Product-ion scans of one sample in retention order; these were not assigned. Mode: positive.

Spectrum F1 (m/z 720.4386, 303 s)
{"x": [80.054, 87.044, 89.059, 90.062, 102.066, 113.059, 117.089, 124.079, 131.070, 133.084, 134.087, 144.075, 146.094, 155.099, 166.088, 168.106, 177.111, 178.113, 188.100, 190.119, 199.122, 206.776, 210.113, 212.131, 219.124, 221.136, 232.129, 235.792, 243.150, 254.143, 265.155, 276.154, 309.190, 391.199, 701.321, 703.339], "int": [82, 133, 443, 92, 203, 84, 141, 284, 165, 1000, 100, 165, 380, 200, 227, 196, 661, 61, 196, 68, 219, 67, 205, 61, 57, 263, 164, 86, 116, 169, 61, 123, 126, 56, 59, 79]}

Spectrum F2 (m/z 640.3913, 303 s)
{"x": [73.029, 80.053, 87.043, 89.059, 102.067, 111.072, 117.090, 124.080, 131.068, 133.085, 134.087, 144.077, 146.093, 155.097, 159.101, 166.088, 168.105, 175.091, 177.112, 178.113, 188.103, 190.120, 199.122, 210.113, 221.137, 232.127, 235.792, 243.151, 254.144, 265.163, 309.189], "int": [136, 110, 88, 666, 385, 45, 114, 497, 56, 1000, 42, 286, 313, 193, 45, 200, 98, 67, 692, 46, 172, 71, 136, 88, 278, 135, 62, 47, 77, 61, 41]}

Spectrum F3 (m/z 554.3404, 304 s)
{"x": [58.041, 73.027, 73.064, 80.053, 87.044, 89.059, 102.066, 117.089, 124.080, 131.069, 133.085, 134.091, 137.059, 144.077, 146.093, 155.098, 159.101, 166.090, 175.092, 177.110, 178.115, 188.101, 210.115, 221.113, 221.141, 232.128, 254.139, 265.161, 283.176, 309.187, 311.151, 393.211, 419.223, 481.262, 525.290, 551.293], "int": [60, 222, 49, 213, 201, 796, 535, 53, 709, 94, 1000, 85, 45, 265, 348, 216, 48, 381, 49, 421, 53, 140, 151, 69, 105, 187, 74, 43, 45, 47, 45, 49, 58, 47, 85, 48]}

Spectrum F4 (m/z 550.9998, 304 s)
{"x": [73.027, 80.054, 87.044, 89.059, 102.067, 115.073, 124.080, 131.066, 133.084, 137.059, 144.077, 146.092, 155.098, 166.091, 168.107, 173.093, 175.093, 177.111, 188.102, 190.117, 193.111, 196.083, 199.092, 199.125, 210.111, 221.139, 222.140, 232.128, 254.141, 276.159, 325.177, 393.225, 437.246, 525.291, 526.283, 549.304], "int": [145, 263, 156, 625, 411, 46, 427, 141, 1000, 40, 262, 385, 134, 288, 110, 42, 62, 498, 161, 46, 71, 70, 46, 125, 81, 81, 45, 50, 66, 71, 42, 48, 40, 114, 68, 49]}

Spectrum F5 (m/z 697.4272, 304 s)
{"x": [73.065, 80.054, 87.044, 89.059, 101.059, 102.068, 113.062, 115.075, 117.091, 124.080, 131.066, 133.084, 134.087, 144.077, 146.093, 155.098, 157.082, 166.089, 168.106, 175.092, 177.110, 178.118, 188.100, 190.118, 191.770, 193.111, 199.125, 210.115, 212.128, 221.135, 232.128, 235.789, 265.162, 276.154, 309.189, 472.265], "int": [86, 127, 135, 616, 73, 223, 56, 102, 81, 272, 81, 1000, 132, 478, 401, 335, 72, 408, 158, 133, 625, 64, 157, 85, 54, 70, 136, 80, 78, 252, 210, 73, 60, 97, 59, 56]}

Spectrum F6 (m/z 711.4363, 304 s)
{"x": [73.027, 80.053, 87.042, 89.058, 102.066, 117.089, 124.079, 131.067, 133.086, 134.088, 144.072, 146.092, 155.097, 166.088, 168.107, 175.098, 177.111, 178.112, 188.102, 190.116, 199.123, 210.119, 219.120, 221.138, 222.140, 243.152, 254.140, 265.162, 276.154, 279.815, 280.155, 298.165, 309.190, 320.194, 338.851, 397.237], "int": [52, 118, 48, 526, 275, 70, 346, 68, 1000, 62, 65, 441, 212, 170, 189, 77, 604, 64, 233, 98, 94, 57, 46, 220, 45, 63, 143, 101, 85, 68, 43, 77, 84, 43, 42, 52]}

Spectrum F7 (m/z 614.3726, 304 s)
{"x": [73.028, 73.067, 80.053, 87.043, 89.059, 102.066, 111.072, 117.089, 124.080, 131.068, 133.085, 134.089, 144.075, 146.092, 155.098, 166.089, 168.107, 175.094, 177.111, 178.116, 188.101, 190.121, 199.093, 199.124, 210.116, 219.123, 221.137, 232.128, 235.791, 254.145, 265.161, 276.153, 349.179, 437.233], "int": [69, 46, 45, 92, 576, 341, 67, 71, 502, 53, 1000, 45, 250, 348, 241, 309, 117, 73, 581, 64, 202, 65, 47, 111, 42, 49, 147, 97, 83, 47, 50, 45, 48, 45]}

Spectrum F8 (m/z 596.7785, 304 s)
{"x": [73.027, 73.065, 80.054, 87.043, 89.059, 90.063, 102.067, 117.091, 124.080, 131.071, 133.085, 134.087, 144.076, 146.093, 155.097, 166.088, 168.107, 175.094, 177.111, 178.113, 188.102, 190.117, 210.114, 221.116, 221.140, 232.129, 235.796, 254.140, 437.237], "int": [142, 55, 167, 168, 799, 64, 469, 67, 484, 74, 1000, 47, 255, 179, 138, 211, 123, 71, 545, 51, 157, 49, 116, 44, 103, 78, 99, 90, 46]}

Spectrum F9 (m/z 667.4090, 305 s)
{"x": [73.028, 80.053, 87.043, 89.059, 102.067, 113.058, 117.090, 124.080, 131.065, 133.085, 134.089, 137.062, 144.076, 146.093, 155.097, 164.099, 166.089, 168.104, 175.096, 177.111, 188.100, 190.117, 199.124, 207.786, 210.114, 219.122, 221.137, 222.141, 232.127, 237.141, 245.133, 254.141, 265.144, 309.189, 353.215, 551.323], "int": [238, 116, 161, 744, 466, 61, 119, 389, 49, 1000, 79, 43, 372, 283, 311, 41, 317, 97, 80, 678, 200, 123, 134, 86, 255, 47, 264, 50, 172, 43, 40, 221, 70, 106, 49, 43]}

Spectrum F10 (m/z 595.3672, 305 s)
{"x": [73.027, 80.054, 87.042, 89.059, 102.066, 117.090, 124.080, 133.085, 134.089, 137.062, 144.075, 146.092, 155.097, 159.099, 166.089, 168.105, 175.094, 177.111, 188.102, 199.125, 210.115, 221.137, 232.128, 237.134, 309.194, 481.260], "int": [84, 78, 58, 540, 518, 91, 589, 1000, 47, 57, 205, 264, 142, 49, 288, 117, 56, 461, 151, 71, 126, 175, 166, 42, 61, 58]}

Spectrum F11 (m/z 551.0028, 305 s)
{"x": [73.028, 80.053, 89.060, 90.063, 102.067, 117.091, 124.079, 125.083, 131.072, 133.084, 134.088, 135.094, 139.051, 144.076, 146.092, 147.076, 155.098, 164.099, 166.088, 168.105, 177.111, 178.113, 188.104, 190.121, 210.118, 221.134, 232.129, 235.788, 254.139, 263.149, 337.170, 393.209, 437.235, 493.187, 524.271, 532.577], "int": [156, 173, 625, 77, 541, 57, 688, 64, 94, 1000, 64, 56, 80, 292, 289, 73, 85, 59, 247, 169, 532, 57, 307, 74, 208, 166, 108, 126, 101, 90, 84, 116, 116, 57, 64, 58]}

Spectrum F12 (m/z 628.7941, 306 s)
{"x": [73.028, 80.054, 87.044, 89.059, 102.066, 117.089, 124.079, 125.085, 131.068, 133.085, 134.090, 144.075, 146.093, 155.098, 166.089, 168.106, 175.092, 177.111, 178.113, 188.102, 190.118, 199.092, 199.126, 210.116, 221.138, 232.126, 254.142, 265.140, 276.154, 283.174, 309.189, 393.209, 569.314, 613.342], "int": [64, 170, 69, 520, 316, 61, 391, 43, 56, 1000, 67, 179, 290, 141, 194, 134, 75, 529, 78, 95, 67, 55, 131, 161, 187, 67, 60, 48, 65, 54, 59, 41, 83, 59]}

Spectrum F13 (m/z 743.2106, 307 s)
{"x": [73.028, 80.055, 87.044, 89.059, 102.067, 113.062, 117.091, 118.095, 124.079, 131.070, 133.084, 134.090, 135.100, 144.077, 146.095, 155.097, 166.089, 168.108, 175.097, 177.112, 178.113, 188.103, 199.125, 210.116, 213.789, 218.102, 221.137, 232.127, 254.145, 265.163, 287.160, 309.167, 381.192, 397.243, 591.358, 677.947], "int": [202, 100, 371, 539, 419, 87, 125, 60, 636, 83, 1000, 70, 63, 288, 212, 283, 350, 172, 114, 910, 145, 198, 83, 285, 60, 87, 407, 111, 195, 260, 70, 112, 67, 75, 72, 81]}

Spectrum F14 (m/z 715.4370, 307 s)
{"x": [73.028, 80.054, 87.043, 89.059, 102.066, 117.090, 124.079, 131.070, 133.085, 134.090, 144.076, 146.093, 147.094, 155.097, 161.116, 166.088, 168.106, 175.083, 177.111, 188.103, 190.119, 199.122, 207.786, 210.116, 221.138, 232.125, 243.149, 254.144, 265.150, 279.815, 280.154, 287.168, 309.166, 393.209, 437.227, 701.392], "int": [84, 50, 148, 433, 313, 86, 300, 91, 1000, 56, 200, 289, 45, 165, 66, 162, 94, 56, 609, 193, 65, 73, 46, 226, 189, 42, 117, 71, 108, 49, 45, 48, 44, 64, 56, 47]}

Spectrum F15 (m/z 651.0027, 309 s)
{"x": [73.029, 80.054, 87.042, 89.059, 102.067, 113.059, 117.090, 124.080, 131.068, 133.085, 134.088, 144.075, 146.093, 155.098, 166.089, 168.107, 175.089, 177.111, 179.097, 188.102, 190.122, 199.125, 210.117, 212.133, 221.136, 232.129, 235.791, 245.132, 254.141, 265.157, 279.818, 393.205], "int": [58, 117, 159, 562, 362, 71, 121, 456, 84, 1000, 67, 137, 422, 157, 252, 98, 88, 559, 47, 150, 52, 74, 73, 51, 237, 85, 53, 46, 132, 96, 41, 41]}

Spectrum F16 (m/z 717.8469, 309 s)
{"x": [80.054, 87.044, 89.059, 102.067, 111.073, 117.093, 124.080, 131.066, 133.085, 144.076, 146.092, 155.097, 161.115, 166.089, 168.107, 175.086, 177.112, 178.113, 188.103, 190.122, 193.112, 199.124, 210.114, 212.133, 221.134, 232.131, 243.146, 254.147, 265.161, 279.835, 287.168, 309.186, 347.711, 371.231, 485.301, 701.392], "int": [145, 99, 492, 600, 68, 191, 634, 70, 1000, 273, 372, 353, 100, 175, 117, 83, 657, 138, 167, 127, 177, 101, 353, 83, 207, 219, 83, 84, 124, 83, 115, 118, 67, 84, 68, 86]}

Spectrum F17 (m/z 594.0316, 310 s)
{"x": [73.027, 80.055, 87.040, 89.059, 90.064, 102.067, 117.089, 124.080, 125.083, 131.071, 133.085, 134.090, 144.075, 146.093, 155.100, 166.089, 168.105, 175.097, 177.111, 178.117, 188.100, 190.117, 193.113, 199.128, 210.115, 221.140, 232.127, 235.792, 254.141, 265.144, 376.201, 437.245], "int": [114, 180, 84, 489, 55, 427, 89, 580, 48, 68, 1000, 52, 198, 372, 110, 175, 140, 53, 477, 72, 220, 74, 59, 53, 138, 111, 121, 65, 87, 51, 40, 43]}

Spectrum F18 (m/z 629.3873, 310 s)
{"x": [73.027, 80.054, 87.045, 89.059, 102.066, 111.071, 113.060, 117.091, 124.080, 131.070, 133.086, 144.076, 146.093, 155.098, 165.082, 166.089, 168.106, 177.110, 188.102, 190.116, 192.095, 199.124, 210.115, 221.137, 232.128, 235.795, 243.117, 254.145, 265.145, 265.167, 279.822, 282.749, 298.162, 309.188, 437.237, 481.270], "int": [47, 79, 106, 649, 414, 59, 45, 106, 511, 57, 1000, 311, 360, 233, 45, 221, 114, 660, 190, 50, 41, 48, 161, 340, 78, 63, 46, 43, 54, 78, 60, 50, 46, 52, 41, 54]}

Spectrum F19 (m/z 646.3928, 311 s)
{"x": [73.028, 80.054, 87.044, 89.059, 90.063, 102.067, 111.071, 115.075, 124.079, 131.069, 133.085, 134.089, 144.076, 146.092, 155.098, 166.088, 168.106, 175.094, 177.111, 179.100, 179.124, 188.101, 190.119, 193.111, 199.092, 199.123, 210.116, 221.139, 222.140, 232.127, 254.145, 265.154, 276.156, 280.154, 437.239, 644.009], "int": [107, 134, 125, 626, 60, 511, 47, 107, 366, 67, 1000, 47, 343, 191, 145, 229, 99, 104, 592, 104, 52, 198, 51, 52, 57, 113, 83, 216, 52, 107, 68, 49, 49, 65, 56, 424]}

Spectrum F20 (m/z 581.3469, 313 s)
{"x": [73.028, 80.053, 87.044, 89.060, 102.067, 103.070, 115.076, 117.087, 124.080, 133.085, 144.076, 146.093, 155.097, 159.098, 166.088, 167.091, 168.107, 175.094, 177.110, 178.114, 188.103, 190.119, 199.095, 210.116, 221.138, 232.128, 243.149, 254.138, 261.774, 276.150, 294.826, 371.228, 420.241, 481.264, 569.319, 578.262], "int": [99, 107, 205, 356, 344, 64, 62, 44, 667, 1000, 270, 123, 140, 54, 184, 76, 82, 94, 458, 97, 273, 46, 62, 133, 219, 89, 56, 78, 49, 108, 57, 44, 44, 113, 57, 45]}

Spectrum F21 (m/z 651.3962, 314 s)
{"x": [73.027, 80.054, 87.042, 89.059, 102.067, 113.060, 115.076, 117.090, 124.080, 133.085, 134.088, 144.077, 146.091, 155.099, 166.091, 168.106, 175.095, 177.112, 178.115, 188.104, 190.119, 199.093, 199.125, 219.121, 221.136, 232.127, 243.126, 243.146, 251.809, 254.146, 265.139, 276.154, 279.821, 309.171, 336.870, 375.199], "int": [157, 141, 87, 543, 451, 45, 69, 69, 630, 1000, 54, 144, 134, 233, 101, 141, 58, 681, 61, 134, 56, 44, 110, 80, 237, 68, 50, 59, 67, 73, 76, 45, 43, 43, 48, 53]}

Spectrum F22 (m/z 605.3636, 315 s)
{"x": [73.027, 80.053, 87.044, 89.059, 102.067, 117.091, 124.080, 131.071, 133.085, 137.060, 142.093, 144.075, 146.093, 155.097, 159.099, 166.091, 168.104, 175.094, 177.111, 178.117, 188.104, 190.120, 199.124, 209.081, 210.116, 219.125, 221.138, 232.128, 237.138, 254.141, 265.161, 309.195, 523.270], "int": [119, 200, 62, 678, 428, 110, 593, 98, 1000, 45, 40, 312, 267, 98, 61, 109, 82, 55, 551, 79, 103, 57, 69, 63, 57, 56, 122, 45, 46, 85, 131, 42, 42]}

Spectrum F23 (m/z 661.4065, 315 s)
{"x": [73.027, 80.054, 87.043, 89.060, 90.062, 102.067, 117.091, 124.080, 131.064, 133.085, 144.075, 146.093, 155.099, 166.090, 168.105, 175.096, 177.111, 188.101, 190.120, 199.125, 212.132, 219.117, 221.137, 232.128, 254.143, 265.145, 353.206, 397.724, 525.287], "int": [41, 135, 132, 521, 50, 498, 70, 537, 46, 1000, 323, 298, 255, 137, 145, 52, 623, 161, 86, 57, 60, 49, 199, 93, 155, 58, 43, 41, 57]}

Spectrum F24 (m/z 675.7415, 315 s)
{"x": [73.028, 73.064, 80.054, 87.043, 89.060, 90.064, 102.067, 115.074, 117.091, 124.079, 131.072, 133.085, 134.089, 144.076, 146.093, 155.098, 159.102, 166.089, 168.106, 175.094, 177.110, 178.115, 188.101, 199.127, 208.119, 210.114, 221.136, 232.126, 234.146, 236.124, 243.153, 254.146, 265.166, 276.154, 349.176, 353.221], "int": [99, 43, 167, 189, 596, 62, 371, 46, 68, 627, 71, 1000, 80, 178, 364, 110, 57, 250, 165, 57, 672, 111, 218, 126, 47, 111, 268, 54, 50, 44, 79, 65, 53, 54, 43, 43]}

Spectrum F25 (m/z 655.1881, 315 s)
{"x": [73.028, 80.053, 87.042, 89.059, 102.067, 115.078, 117.090, 124.080, 131.069, 133.085, 134.088, 146.092, 155.098, 166.090, 168.105, 177.111, 178.114, 188.103, 190.118, 199.126, 210.114, 212.131, 219.120, 221.140, 232.131, 238.107, 243.153, 265.161, 276.154, 309.183, 437.250, 438.248, 516.284], "int": [148, 109, 191, 683, 333, 44, 151, 469, 45, 1000, 99, 331, 216, 101, 284, 675, 45, 118, 61, 151, 169, 50, 50, 234, 75, 48, 50, 46, 42, 54, 44, 45, 51]}

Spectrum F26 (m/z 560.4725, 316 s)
{"x": [73.028, 80.053, 87.042, 89.059, 90.065, 102.068, 117.087, 120.046, 123.042, 124.079, 131.069, 133.085, 134.091, 137.055, 144.075, 146.093, 159.100, 166.087, 168.105, 177.111, 197.080, 199.124, 221.133, 232.125, 305.155, 517.206], "int": [155, 175, 120, 515, 88, 209, 56, 65, 59, 365, 96, 1000, 68, 67, 180, 137, 75, 169, 89, 292, 84, 87, 87, 73, 106, 61]}

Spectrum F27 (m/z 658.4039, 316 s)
{"x": [73.028, 73.064, 80.053, 87.043, 89.059, 102.066, 117.090, 124.080, 131.070, 133.086, 134.089, 143.067, 144.076, 146.092, 155.100, 159.101, 166.090, 168.106, 175.092, 177.111, 178.113, 188.103, 190.118, 199.121, 210.114, 221.139, 232.128, 243.153, 254.141, 265.160, 266.166, 401.819], "int": [145, 70, 144, 116, 362, 323, 104, 430, 86, 1000, 54, 54, 173, 325, 95, 80, 165, 198, 68, 667, 49, 130, 112, 89, 72, 156, 73, 71, 44, 60, 47, 47]}

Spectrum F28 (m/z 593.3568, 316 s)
{"x": [73.027, 80.054, 87.044, 89.059, 97.065, 102.067, 124.081, 131.069, 133.085, 134.088, 137.064, 139.008, 144.075, 146.094, 155.099, 166.087, 168.105, 175.095, 177.111, 178.115, 188.102, 190.119, 199.125, 210.118, 221.116, 221.142, 222.117, 232.128, 254.141, 265.161, 301.157, 327.196, 343.167, 481.260, 582.825, 591.313], "int": [165, 248, 82, 587, 48, 438, 608, 80, 1000, 46, 75, 54, 203, 273, 173, 136, 80, 66, 591, 76, 141, 91, 51, 89, 107, 83, 62, 65, 49, 54, 76, 65, 73, 70, 56, 48]}

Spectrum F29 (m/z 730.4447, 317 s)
{"x": [73.028, 80.053, 87.043, 89.058, 90.063, 102.066, 113.061, 122.063, 124.079, 131.076, 133.085, 144.077, 146.093, 155.100, 166.088, 168.103, 175.091, 177.112, 178.118, 188.101, 190.120, 191.768, 210.115, 213.120, 216.868, 221.137, 228.103, 232.131, 235.792, 245.136, 393.208, 669.346], "int": [210, 88, 127, 897, 59, 481, 50, 76, 371, 74, 1000, 266, 101, 95, 114, 74, 98, 290, 86, 228, 109, 89, 95, 50, 54, 120, 51, 73, 67, 74, 68, 69]}

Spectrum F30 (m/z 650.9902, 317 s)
{"x": [73.028, 80.054, 87.044, 89.059, 90.061, 91.077, 102.067, 111.072, 113.058, 117.089, 120.048, 124.080, 131.070, 133.085, 144.076, 146.093, 155.099, 166.089, 168.107, 175.092, 177.111, 181.087, 188.104, 190.093, 190.118, 201.108, 210.115, 221.139, 222.142, 232.132, 265.143, 309.173, 371.227, 375.202, 525.288, 613.333], "int": [194, 170, 241, 522, 48, 44, 571, 47, 54, 60, 48, 578, 97, 1000, 224, 299, 67, 89, 186, 85, 512, 45, 155, 42, 78, 62, 110, 251, 62, 112, 128, 59, 69, 55, 54, 52]}

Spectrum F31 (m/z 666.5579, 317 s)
{"x": [58.043, 73.028, 80.053, 87.044, 89.059, 102.066, 111.072, 113.059, 117.090, 124.079, 133.085, 134.089, 144.075, 146.093, 155.097, 156.101, 159.101, 166.091, 168.105, 175.099, 177.111, 188.102, 199.124, 210.115, 219.122, 221.138, 232.130, 237.880, 254.145, 265.162, 305.147, 309.166, 309.193, 383.198, 393.207, 481.263], "int": [61, 205, 194, 131, 657, 821, 58, 52, 189, 837, 1000, 67, 122, 395, 237, 45, 72, 113, 205, 47, 565, 217, 149, 129, 46, 232, 148, 48, 47, 126, 47, 46, 63, 49, 63, 57]}

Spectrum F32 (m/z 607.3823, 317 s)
{"x": [73.029, 80.054, 87.044, 89.059, 102.066, 111.073, 117.088, 124.080, 131.072, 133.084, 134.090, 137.060, 144.078, 146.094, 155.097, 166.088, 168.107, 177.111, 178.118, 179.107, 188.103, 190.116, 199.096, 199.124, 221.137, 239.150, 243.123, 254.158, 276.153, 289.153, 291.163, 311.190, 320.183, 434.491, 437.234, 463.254], "int": [145, 298, 58, 730, 403, 109, 48, 329, 45, 1000, 63, 51, 222, 459, 85, 167, 148, 721, 51, 58, 161, 69, 70, 156, 238, 71, 73, 76, 54, 72, 56, 51, 52, 45, 72, 57]}

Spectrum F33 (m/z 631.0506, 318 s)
{"x": [73.027, 73.066, 80.053, 87.045, 89.059, 102.066, 117.089, 124.079, 131.070, 133.085, 134.090, 135.100, 144.076, 146.093, 155.096, 166.088, 168.107, 175.095, 177.111, 188.102, 190.118, 199.124, 210.115, 219.116, 221.140, 232.128, 254.142, 265.162, 266.164, 279.815], "int": [131, 47, 103, 91, 493, 408, 41, 341, 106, 1000, 66, 55, 159, 271, 162, 147, 96, 57, 511, 105, 51, 58, 75, 45, 134, 87, 67, 61, 42, 48]}

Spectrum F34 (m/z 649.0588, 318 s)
{"x": [73.029, 80.055, 87.044, 89.060, 102.066, 117.090, 124.081, 131.069, 133.085, 134.087, 144.076, 146.093, 149.082, 155.099, 166.087, 168.106, 175.097, 177.112, 188.104, 190.118, 193.110, 199.124, 210.115, 221.137, 232.126, 235.790, 243.150, 254.139, 265.142, 616.940], "int": [114, 126, 135, 544, 276, 80, 428, 62, 1000, 130, 210, 217, 45, 147, 212, 289, 106, 643, 75, 100, 45, 122, 48, 165, 106, 70, 51, 92, 63, 41]}

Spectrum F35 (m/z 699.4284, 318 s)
{"x": [73.029, 80.055, 87.043, 89.059, 102.066, 113.057, 117.090, 124.080, 131.070, 133.085, 134.088, 144.076, 146.093, 155.098, 157.086, 159.103, 164.106, 166.089, 168.106, 175.097, 177.111, 178.118, 188.102, 190.119, 199.125, 201.109, 210.113, 212.134, 221.135, 232.128, 243.151, 254.142, 265.161, 503.301, 644.012, 697.334], "int": [116, 69, 106, 407, 477, 57, 54, 402, 61, 1000, 58, 223, 362, 199, 58, 49, 53, 175, 190, 71, 628, 88, 83, 132, 86, 68, 144, 51, 215, 132, 49, 71, 97, 58, 50, 43]}

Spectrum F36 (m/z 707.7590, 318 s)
{"x": [73.027, 73.065, 80.054, 87.043, 89.059, 102.066, 115.075, 117.093, 124.080, 131.068, 133.085, 144.072, 146.092, 155.098, 166.089, 168.106, 175.094, 177.111, 178.117, 188.102, 190.118, 193.109, 199.128, 201.111, 210.112, 212.133, 221.112, 221.139, 232.129, 254.146, 265.142, 265.166, 318.848, 397.246, 644.012, 701.388], "int": [115, 73, 120, 207, 770, 324, 90, 83, 513, 97, 1000, 75, 329, 162, 150, 98, 123, 537, 88, 201, 110, 51, 76, 97, 137, 60, 65, 208, 90, 60, 64, 62, 54, 66, 118, 72]}

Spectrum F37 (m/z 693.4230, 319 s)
{"x": [80.053, 87.045, 89.059, 102.069, 117.090, 124.080, 133.085, 144.076, 146.093, 155.098, 166.091, 168.108, 175.096, 177.112, 188.102, 190.119, 194.858, 199.090, 199.125, 203.125, 210.119, 219.122, 221.137, 223.128, 232.125, 234.147, 250.801, 252.143, 254.138, 265.165, 309.198, 437.242, 479.248, 483.294, 569.314, 613.337], "int": [96, 55, 675, 440, 207, 541, 1000, 261, 506, 177, 267, 151, 119, 498, 163, 97, 53, 56, 281, 59, 64, 72, 338, 55, 217, 54, 64, 69, 153, 178, 90, 55, 54, 55, 55, 54]}

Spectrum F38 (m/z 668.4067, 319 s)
{"x": [73.028, 73.064, 80.056, 87.045, 89.060, 90.062, 102.068, 117.089, 124.078, 131.069, 133.085, 144.076, 146.095, 155.099, 166.091, 168.106, 175.093, 177.111, 188.103, 190.120, 199.124, 203.098, 210.113, 221.137, 232.122, 235.799, 251.816, 254.138, 265.161, 353.214, 393.203, 397.208, 406.195, 481.256, 556.047, 622.026], "int": [113, 54, 101, 63, 531, 82, 168, 49, 439, 56, 1000, 266, 227, 385, 129, 175, 65, 582, 180, 128, 182, 79, 53, 282, 64, 44, 48, 70, 101, 90, 63, 51, 44, 45, 44, 65]}

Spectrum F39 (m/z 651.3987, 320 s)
{"x": [73.030, 73.066, 80.054, 87.043, 89.059, 102.066, 111.071, 117.095, 124.080, 129.089, 133.084, 144.076, 146.094, 149.083, 155.099, 166.090, 168.107, 175.094, 177.112, 188.100, 190.118, 193.107, 199.124, 210.115, 219.118, 221.136, 232.130, 254.139, 261.124, 265.162, 287.146, 331.176, 353.219, 397.234, 570.306, 637.353], "int": [102, 74, 230, 140, 357, 530, 73, 106, 456, 130, 1000, 359, 270, 101, 281, 340, 231, 98, 499, 157, 86, 81, 169, 197, 102, 273, 179, 70, 74, 125, 107, 65, 79, 95, 67, 70]}

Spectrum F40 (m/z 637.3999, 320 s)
{"x": [73.028, 80.055, 87.041, 89.060, 102.067, 117.091, 124.079, 131.068, 133.085, 134.087, 144.076, 146.092, 155.098, 166.091, 168.107, 177.111, 178.117, 188.100, 190.118, 193.116, 199.126, 201.115, 210.109, 221.136, 232.130, 243.118, 243.154, 250.802, 265.165, 298.176, 303.671, 375.196, 415.251, 482.256, 505.610, 635.274], "int": [58, 104, 48, 440, 280, 75, 442, 47, 1000, 53, 283, 231, 135, 135, 94, 493, 71, 77, 57, 67, 86, 78, 71, 130, 78, 41, 71, 59, 45, 45, 57, 77, 52, 45, 45, 75]}

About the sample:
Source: Homo sapiens
Acquired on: maXis
Study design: Stool and serum metabolomes of patients with inflammatory bowel disease (Crohn's disease, ulcerative colitis) and healthy controls were profiled by untargeted LC-MS/MS. The design compares disease groups and sample types to find molecular signatures of Crohn's disease location and severity.
Clinical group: Crohn's disease
Material: feces
Project: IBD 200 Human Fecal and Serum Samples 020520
